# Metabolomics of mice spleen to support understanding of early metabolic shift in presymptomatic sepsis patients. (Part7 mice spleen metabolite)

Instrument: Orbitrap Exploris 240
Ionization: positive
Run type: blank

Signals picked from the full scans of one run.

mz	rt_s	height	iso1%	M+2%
127.075	783	8.4e4	-	-
585.477	783	8.3e4	-	-
158.118	783	6.8e4	-	-
230.890	783	6.6e4	-	-
193.970	783	6.4e4	-	-
538.539	783	6.0e4	-	-
439.203	783	5.8e4	-	-
760.580	783	8.4e4	-	-
197.117	783	6.3e4	-	-
631.392	784	7.7e4	-	-
215.126	784	6.9e4	-	-
315.253	784	6.7e4	-	-
584.473	785	1.9e5	-	-
270.279	785	1.5e5	-	-
350.947	785	8.7e4	-	-
244.227	785	6.6e4	-	-
535.335	785	9.6e4	-	-
244.191	785	8.1e4	-	-
150.112	785	7.6e4	-	-
331.889	785	7.5e4	-	-
565.856	785	7.3e4	-	-
760.465	785	6.6e4	-	-
361.222	785	6.6e4	-	-
700.427	785	6.3e4	-	-
181.987	785	5.9e4	-	-
135.969	786	5.3e4	-	-
540.447	787	2.5e5	34	-
564.359	787	7.3e4	-	-
177.956	787	6.2e4	-	-
215.070	787	6.1e4	-	-
551.346	787	6.0e4	-	-
579.361	787	7.8e4	-	-
229.143	787	6.7e4	-	-
297.242	787	6.2e4	-	-
700.261	788	7.7e4	-	-
587.868	788	6.8e4	-	-
543.842	789	9.9e4	-	-
716.552	789	9.8e4	-	-
89.085	789	9.1e4	-	-
70.073	789	7.5e4	-	-
269.211	789	7.1e4	-	-
347.126	789	6.0e4	-	-
184.144	789	5.8e4	-	-
135.102	789	5.8e4	-	-
220.935	789	5.6e4	-	-
429.369	789	1.0e5	-	-
106.086	789	5.8e4	-	-
716.438	789	5.6e4	-	-
672.525	790	1.5e5	-	-
557.348	790	7.5e4	-	-
272.258	790	6.5e4	-	-
135.117	790	6.4e4	-	-
446.802	790	6.2e4	-	-
241.068	790	5.6e4	-	-
380.337	790	5.3e4	-	-
497.424	791	8.1e4	-	-
469.295	791	7.0e4	-	-
153.127	791	6.7e4	-	-
187.133	791	6.2e4	-	-
431.778	791	6.1e4	-	-
139.075	791	8.6e4	-	-
131.070	791	7.7e4	-	-
518.812	791	6.9e4	-	-
448.350	791	6.7e4	-	-
522.597	791	6.5e4	-	-
253.946	791	6.5e4	-	-
206.988	791	6.2e4	-	-
653.407	791	5.2e4	-	-
628.499	792	1.9e5	-	-
181.987	792	7.5e4	-	-
202.144	792	6.7e4	-	-
143.107	792	6.1e4	-	-
670.233	792	5.6e4	-	-
192.009	792	5.4e4	-	-
369.384	792	8.5e4	-	-
85.101	792	7.4e4	-	-
632.277	792	6.3e4	-	-
144.066	793	8.8e4	-	-
350.326	793	7.3e4	-	-
213.185	793	6.6e4	-	-
629.503	794	8.4e4	-	-
152.969	794	6.5e4	-	-
195.101	794	5.5e4	-	-
452.395	794	2.2e5	-	-
359.243	794	7.8e4	-	-
230.890	794	6.1e4	-	-
477.301	795	9.8e4	-	-
199.133	795	8.4e4	-	-
197.117	795	7.5e4	-	-
89.964	795	6.4e4	-	-
343.296	796	6.8e4	-	-
123.055	796	6.0e4	-	-
313.177	796	5.7e4	-	-
221.154	796	5.0e4	-	-
584.473	796	2.3e5	40	-
472.781	796	7.7e4	-	-
207.174	796	6.5e4	-	-
528.768	796	6.3e4	-	-
135.102	796	6.2e4	-	-
119.085	796	5.9e4	-	-
573.358	796	5.8e4	-	-
565.855	796	5.6e4	-	-
268.227	797	6.4e4	-	-
315.134	798	8.0e4	-	-
469.329	798	6.8e4	-	-
210.110	798	5.8e4	-	-
521.829	798	7.7e4	-	-
127.112	798	7.3e4	-	-
99.080	799	8.6e4	-	-
168.102	799	7.9e4	-	-
163.075	799	7.8e4	-	-
103.050	799	7.5e4	-	-
600.697	799	7.0e4	-	-
213.160	799	6.8e4	-	-
203.107	799	5.4e4	-	-
656.495	800	7.4e4	-	-
278.246	800	5.9e4	-	-
595.371	800	5.6e4	-	-
540.447	801	2.8e5	34	-
244.227	801	6.9e4	-	-
300.290	801	5.7e4	-	-
103.075	801	5.7e4	-	-
467.301	801	5.5e4	-	-
181.987	802	7.0e4	-	-
601.374	802	6.9e4	-	-
336.326	802	6.5e4	-	-
415.211	802	6.5e4	-	-
129.048	802	6.0e4	-	-
144.983	802	8.5e4	-	-
352.160	802	6.7e4	-	-
184.133	802	5.8e4	-	-
631.392	802	5.6e4	-	-
143.070	803	7.5e4	-	-
148.097	803	5.4e4	-	-
496.421	804	3.2e5	30	-
187.096	804	6.5e4	-	-
684.203	804	5.4e4	-	-
215.164	804	4.7e4	-	-
543.842	804	8.0e4	-	-
612.468	805	1.1e5	-	-
109.065	805	9.5e4	-	-
565.855	805	7.0e4	-	-
522.597	805	6.1e4	-	-
326.147	805	5.8e4	-	-
452.395	806	2.4e5	29	-
150.112	806	6.3e4	-	-
253.946	806	6.1e4	-	-
97.101	806	6.1e4	-	-
408.368	806	1.1e5	-	-
579.362	806	6.9e4	-	-
521.773	807	8.6e4	-	-
470.812	807	7.7e4	-	-
190.988	807	7.1e4	-	-
135.102	807	6.8e4	-	-
315.253	807	6.1e4	-	-
156.102	807	5.9e4	-	-
253.142	808	7.1e4	-	-
361.222	808	6.8e4	-	-
614.572	808	5.7e4	-	-
359.243	808	5.6e4	-	-
207.159	808	5.3e4	-	-
267.158	808	4.9e4	-	-
489.315	808	7.1e4	-	-
700.261	808	6.8e4	-	-
532.710	808	5.3e4	-	-
394.352	809	7.6e4	-	-
246.178	809	6.3e4	-	-
469.295	809	6.0e4	-	-
152.969	809	5.9e4	-	-
119.086	809	5.8e4	-	-
281.210	809	5.5e4	-	-
114.066	810	6.2e4	-	-
127.075	810	6.1e4	-	-
448.350	810	6.0e4	-	-
220.935	810	6.0e4	-	-
185.154	810	5.7e4	-	-
568.442	811	1.1e5	-	-
148.977	811	8.2e4	-	-
503.799	811	7.9e4	-	-
533.341	811	7.2e4	-	-
207.174	811	6.3e4	-	-
313.177	811	6.2e4	-	-
172.170	811	5.7e4	-	-
158.097	812	9.2e4	-	-
225.185	812	6.4e4	-	-
348.311	812	5.6e4	-	-
716.437	812	5.6e4	-	-
121.954	812	5.6e4	-	-
303.289	812	1.6e5	-	-
804.489	812	7.4e4	-	-
177.956	812	6.1e4	-	-
587.868	812	5.8e4	-	-
522.598	812	5.7e4	-	-
427.392	813	1.8e5	-	-
319.284	813	6.2e4	-	-
98.079	814	8.4e4	-	-
556.442	814	5.7e4	-	-
445.288	814	4.6e4	-	-
174.962	814	7.4e4	-	-
215.126	814	6.9e4	-	-
600.698	814	6.8e4	-	-
193.159	814	6.6e4	-	-
347.125	814	6.3e4	-	-
270.279	814	6.0e4	-	-
308.279	814	5.7e4	-	-
601.374	815	7.4e4	-	-
524.416	816	1.1e5	-	-
491.309	816	1.0e5	-	-
477.301	816	9.7e4	-	-
125.032	816	7.3e4	-	-
557.348	816	7.3e4	-	-
269.211	816	6.8e4	-	-
103.050	816	6.7e4	-	-
571.429	816	5.8e4	-	-
543.842	816	7.9e4	-	-
315.134	816	7.0e4	-	-
684.203	817	1.1e5	-	-
193.970	817	7.6e4	-	-
472.780	817	6.9e4	-	-
508.457	817	6.4e4	-	-
402.358	817	6.2e4	-	-
352.306	817	6.0e4	-	-
229.143	817	5.7e4	-	-
207.174	817	5.6e4	-	-
72.044	818	8.8e4	-	-
702.213	818	8.1e4	68	-
760.581	818	7.5e4	-	-
337.272	818	6.8e4	-	-
187.133	818	6.7e4	-	-
332.290	818	6.4e4	-	-
440.267	818	5.6e4	-	-
111.080	818	7.6e4	-	-
719.703	818	6.9e4	-	-
549.507	818	5.9e4	-	-
73.969	818	5.8e4	-	-
313.310	818	5.5e4	-	-
143.070	819	8.1e4	-	-
85.101	819	6.4e4	-	-
469.295	819	6.4e4	-	-
528.768	819	6.3e4	-	-
172.170	820	6.8e4	-	-
190.988	820	6.7e4	-	-
237.185	820	6.7e4	-	-
253.946	820	6.3e4	-	-
331.889	820	6.3e4	-	-
135.102	820	6.2e4	-	-
199.133	820	5.8e4	-	-
309.240	820	5.3e4	-	-
716.553	820	8.5e4	-	-
369.384	820	8.3e4	-	-
97.101	820	6.5e4	-	-
225.185	820	6.4e4	-	-
439.379	820	6.4e4	-	-
348.311	820	6.3e4	-	-
554.411	820	5.7e4	-	-
694.496	821	1.0e5	-	-
804.489	821	8.5e4	-	-
300.290	821	7.7e4	-	-
291.195	821	7.1e4	-	-
343.296	821	6.9e4	-	-
313.178	821	6.4e4	-	-
220.935	821	6.1e4	-	-
89.085	822	8.7e4	-	-
206.988	822	6.3e4	-	-
760.462	823	1.1e5	-	-
185.154	823	6.4e4	-	-
481.891	823	6.4e4	-	-
672.525	824	1.2e5	-	-
480.390	824	9.4e4	-	-
246.178	824	7.0e4	-	-
88.022	824	5.9e4	-	-
136.990	824	7.7e4	-	-
270.279	824	6.4e4	-	-
319.284	824	5.2e4	-	-
218.211	824	4.9e4	-	-
367.376	825	8.9e4	-	-
532.710	825	6.1e4	-	-
440.869	825	6.1e4	-	-
114.066	825	6.1e4	-	-
123.055	825	6.1e4	-	-
113.096	825	6.1e4	-	-
522.597	825	5.8e4	-	-
467.301	826	6.4e4	-	-
359.243	826	6.1e4	-	-
481.817	827	9.8e4	-	-
213.160	827	6.5e4	-	-
181.987	827	6.3e4	-	-
70.073	827	6.2e4	-	-
268.227	827	5.8e4	-	-
628.499	827	1.6e5	-	-
340.394	827	1.1e5	-	-
213.185	827	7.9e4	-	-
503.799	827	7.0e4	-	-
543.841	827	7.0e4	-	-
114.055	827	6.2e4	-	-
89.964	827	6.2e4	-	-
281.246	828	1.3e5	-	-
565.855	828	7.8e4	-	-
653.407	828	7.2e4	-	-
207.159	829	7.9e4	-	-
518.812	829	6.7e4	-	-
296.899	829	9.6e4	-	-
127.112	829	7.7e4	-	-
85.101	829	5.7e4	-	-
143.107	830	6.8e4	-	-
366.373	831	2.8e5	-	-
272.258	831	7.8e4	-	-
237.221	831	6.1e4	-	-
584.473	831	2.0e5	38	-
495.224	831	8.7e4	-	-
365.303	831	7.4e4	-	-
297.242	831	6.5e4	-	-
431.778	831	6.1e4	-	-
326.147	831	6.1e4	-	-
193.159	831	5.8e4	-	-
511.327	832	7.9e4	-	-
760.463	832	7.8e4	-	-
347.125	832	7.2e4	-	-
282.204	832	6.6e4	-	-
158.118	832	6.5e4	-	-
568.442	832	6.4e4	-	-
309.241	832	5.5e4	-	-
388.355	833	8.3e4	-	-
573.358	833	8.1e4	-	-
187.133	833	6.8e4	-	-
168.102	833	6.2e4	-	-
402.358	833	5.6e4	-	-
183.174	833	7.2e4	-	-
481.890	833	6.3e4	-	-
131.070	833	6.0e4	-	-
148.977	833	5.4e4	-	-
540.447	834	2.5e5	31	-
489.315	834	7.4e4	-	-
113.096	834	6.2e4	-	-
181.987	834	5.8e4	-	-
397.272	834	5.7e4	-	-
184.144	834	4.9e4	-	-
174.962	835	6.9e4	-	-
471.795	835	7.7e4	-	-
464.431	835	6.8e4	-	-
308.295	836	9.7e4	-	-
631.393	836	7.0e4	-	-
394.352	836	5.9e4	-	-
245.051	837	6.8e4	-	-
215.164	837	5.3e4	-	-
89.071	837	8.4e4	-	-
600.698	837	7.7e4	-	-
470.812	837	7.1e4	-	-
213.160	837	7.1e4	-	-
810.599	837	6.9e4	-	-
207.174	837	6.3e4	-	-
448.350	837	5.7e4	-	-
225.185	837	5.7e4	-	-
587.868	838	7.8e4	-	-
135.102	838	6.3e4	-	-
496.421	839	3.0e5	31	-
220.935	839	5.9e4	-	-
206.988	839	5.8e4	-	-
555.354	839	7.8e4	-	-
197.154	839	7.5e4	-	-
129.091	839	7.0e4	-	-
502.840	839	6.7e4	-	-
199.133	839	6.5e4	-	-
503.799	839	6.2e4	-	-
359.243	839	6.0e4	-	-
230.890	840	6.2e4	-	-
612.469	840	6.1e4	-	-
760.463	840	5.4e4	-	-
287.269	841	7.0e4	-	-
300.290	841	5.8e4	-	-
393.297	841	5.2e4	-	-
469.296	841	8.1e4	-	-
131.070	841	6.4e4	-	-
85.101	841	5.9e4	-	-
153.127	841	5.3e4	-	-
452.395	842	2.9e5	-	-
804.489	842	9.0e4	-	-
472.781	842	7.5e4	-	-
187.096	842	6.6e4	-	-
177.956	842	5.8e4	-	-
279.232	843	7.2e4	-	-
328.011	843	5.1e4	-	-
579.362	843	7.2e4	-	-
193.970	843	7.1e4	-	-
88.022	843	6.2e4	-	-
391.342	844	9.7e4	-	-
453.398	844	7.6e4	-	-
568.442	844	7.6e4	-	-
136.990	844	6.7e4	-	-
716.436	844	6.0e4	-	-
114.066	844	5.8e4	-	-
154.123	844	4.9e4	-	-
303.289	845	2.5e5	-	-
320.316	845	9.0e4	-	-
420.405	845	7.0e4	-	-
565.855	845	6.3e4	-	-
332.289	845	5.8e4	-	-
319.284	845	5.5e4	-	-
282.204	845	5.4e4	-	-
408.368	846	2.2e5	-	-
